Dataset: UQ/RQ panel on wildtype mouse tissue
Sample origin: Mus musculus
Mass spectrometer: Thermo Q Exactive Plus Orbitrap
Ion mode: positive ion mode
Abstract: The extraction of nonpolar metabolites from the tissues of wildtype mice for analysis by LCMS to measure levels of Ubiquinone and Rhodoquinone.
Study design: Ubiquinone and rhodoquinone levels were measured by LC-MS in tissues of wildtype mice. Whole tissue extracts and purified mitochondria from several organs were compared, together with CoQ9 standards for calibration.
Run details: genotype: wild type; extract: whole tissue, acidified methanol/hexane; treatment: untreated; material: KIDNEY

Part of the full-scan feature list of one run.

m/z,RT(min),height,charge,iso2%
780.563,9.70,8.0e4,-,-
610.630,9.70,7.4e4,1,-
772.529,9.70,2.8e6,1,16
865.426,9.70,1.4e5,1,-
738.509,9.71,8.4e5,1,-
829.445,9.71,3.5e5,1,26
788.501,9.71,3.4e5,1,-
776.558,9.71,2.6e5,1,-
778.571,9.71,1.5e5,-,-
867.439,9.71,1.4e5,-,-
828.436,9.71,1.4e5,-,-
814.525,9.71,9.0e4,-,-
810.490,9.71,7.2e4,1,-
845.443,9.71,9.1e4,1,-
895.515,9.72,8.0e4,-,-
604.865,9.72,7.4e4,-,-
826.460,9.72,6.9e4,-,-
978.373,9.72,1.1e5,1,-
970.359,9.72,9.8e4,1,-
605.359,9.73,7.4e4,2,-
825.460,9.73,9.2e4,-,-
697.901,9.73,8.8e4,2,-
614.370,9.73,1.0e5,-,-
604.360,9.73,7.7e4,-,-
607.366,9.74,7.1e4,2,-
698.905,9.74,9.8e4,-,-
869.457,9.74,7.7e4,-,-
789.523,9.75,1.5e5,-,-
860.431,9.75,8.6e4,-,-
866.445,9.75,8.4e4,-,-
861.451,9.75,7.3e4,1,72
868.448,9.75,8.7e4,-,-
846.453,9.75,7.7e4,-,-
821.440,9.75,2.9e5,1,-
819.611,9.75,1.4e5,-,-
788.518,9.75,2.8e5,-,-
893.456,9.75,6.8e4,-,-
808.592,9.76,3.2e5,1,20
820.445,9.76,2.1e5,-,-
859.426,9.76,1.3e5,-,-
780.564,9.76,9.9e4,-,-
768.555,9.76,6.9e5,1,-
786.621,9.76,2.2e5,1,-
784.598,9.76,2.2e5,1,-
760.592,9.76,2.1e5,-,-
944.490,9.76,1.5e5,1,-
775.539,9.76,1.0e5,-,-
943.492,9.76,9.7e4,-,-
847.455,9.76,9.2e4,-,-
928.772,9.76,8.8e4,1,-
848.463,9.76,8.8e4,-,-
798.543,9.76,8.6e4,-,-
885.465,9.76,7.8e4,-,-
746.528,9.76,7.4e4,-,-
779.574,9.76,6.8e4,-,-
792.591,9.76,2.1e6,1,15
752.560,9.76,4.8e5,1,-
818.607,9.76,2.6e5,-,-
788.620,9.76,2.5e5,1,-
744.558,9.76,2.2e5,1,-
834.617,9.76,1.4e5,1,-
714.509,9.76,1.1e5,1,-
758.571,9.77,5.1e5,1,-
864.442,9.77,7.3e4,-,-
815.689,9.77,7.2e4,-,-
723.516,9.77,2.9e5,-,-
814.640,9.77,7.2e4,-,-
761.599,9.77,7.2e4,-,-
728.559,9.77,1.2e5,1,-
722.512,9.78,6.2e5,-,-
702.552,9.78,1.8e5,-,-
701.560,9.78,1.9e5,-,-
764.524,9.79,6.7e6,1,-
624.506,9.79,2.6e5,-,-
787.501,9.79,7.1e4,-,-
786.607,9.79,1.8e5,-,-
837.547,9.79,2.0e5,1,-
623.503,9.80,5.5e5,-,-
864.436,9.80,9.4e4,-,-
857.416,9.80,1.7e5,1,63
814.556,9.80,1.2e5,-,-
883.551,9.80,8.2e4,-,-
862.419,9.81,8.1e4,-,-
815.715,9.81,7.2e4,-,-
854.417,9.83,3.3e5,-,-
941.485,9.83,1.4e5,1,-
882.466,9.83,9.5e4,-,-
856.416,9.84,1.9e5,-,-
855.420,9.85,1.8e5,-,-
880.429,9.85,1.1e5,1,-
814.532,9.88,1.0e5,1,-
882.452,9.88,8.1e4,-,-
786.490,9.94,3.0e5,-,-
814.560,9.94,1.0e5,-,-
788.642,9.94,1.5e5,-,-
905.610,9.95,8.3e4,-,-
789.646,9.95,7.9e4,-,-
784.588,9.98,9.7e4,-,-
744.543,10.00,6.8e4,-,-
786.499,10.02,9.0e5,1,-
812.524,10.02,6.8e5,1,-
814.552,10.02,2.6e5,1,-
909.547,10.02,2.6e5,-,-
911.561,10.02,1.0e5,-,-
931.530,10.02,8.2e4,1,-
876.457,10.02,7.2e4,1,-
835.494,10.02,1.1e5,-,-
770.504,10.02,6.9e4,1,-
808.465,10.03,3.1e5,1,-
763.506,10.03,1.7e5,-,-
829.558,10.03,1.1e5,-,-
810.502,10.03,6.8e4,1,-
910.552,10.03,1.4e5,-,-
784.466,10.03,1.2e5,-,-
762.501,10.03,3.6e5,-,-
834.489,10.03,2.2e5,-,-
828.554,10.03,2.1e5,-,-
830.560,10.06,9.6e4,1,-
906.619,10.07,7.3e4,-,-
802.474,10.07,1.5e5,1,24
834.600,10.10,7.7e4,-,-
788.620,10.11,1.4e5,-,-
791.541,10.12,1.6e6,-,-
790.538,10.13,3.1e6,-,-
789.645,10.13,7.5e4,-,-
770.571,10.13,7.0e4,-,-
649.518,10.17,1.4e5,-,-
789.646,10.18,7.4e4,-,-
784.580,10.19,9.9e4,-,-
770.546,10.21,7.8e4,-,-
814.558,10.28,9.2e4,-,-
740.523,10.30,5.5e6,1,-
814.533,10.30,1.1e5,-,-
770.525,10.31,8.9e4,-,-
600.508,10.34,1.1e5,-,-
789.521,10.37,8.4e4,-,-
815.715,10.41,7.3e4,-,-
786.624,10.42,1.1e5,-,-
786.603,10.43,1.1e5,-,-
814.533,10.44,9.7e4,-,-
814.561,10.48,9.5e4,-,-
770.509,10.51,1.4e5,-,-
789.500,10.51,1.1e5,-,-
748.528,10.53,2.7e6,-,-
749.531,10.54,1.3e6,-,-
814.534,10.55,8.8e4,-,-
828.562,10.56,7.8e4,-,-
788.519,10.60,2.3e5,-,-
771.507,10.66,7.0e4,-,-
789.500,10.69,1.0e5,-,-
789.500,10.74,9.3e4,-,-
830.450,10.99,6.8e4,-,-
822.454,10.99,8.1e4,-,-
746.520,11.03,7.3e4,-,-
814.531,11.18,6.8e4,-,-
746.497,11.35,1.1e5,-,-
746.519,11.40,9.6e4,-,-
814.557,11.42,6.9e4,-,-
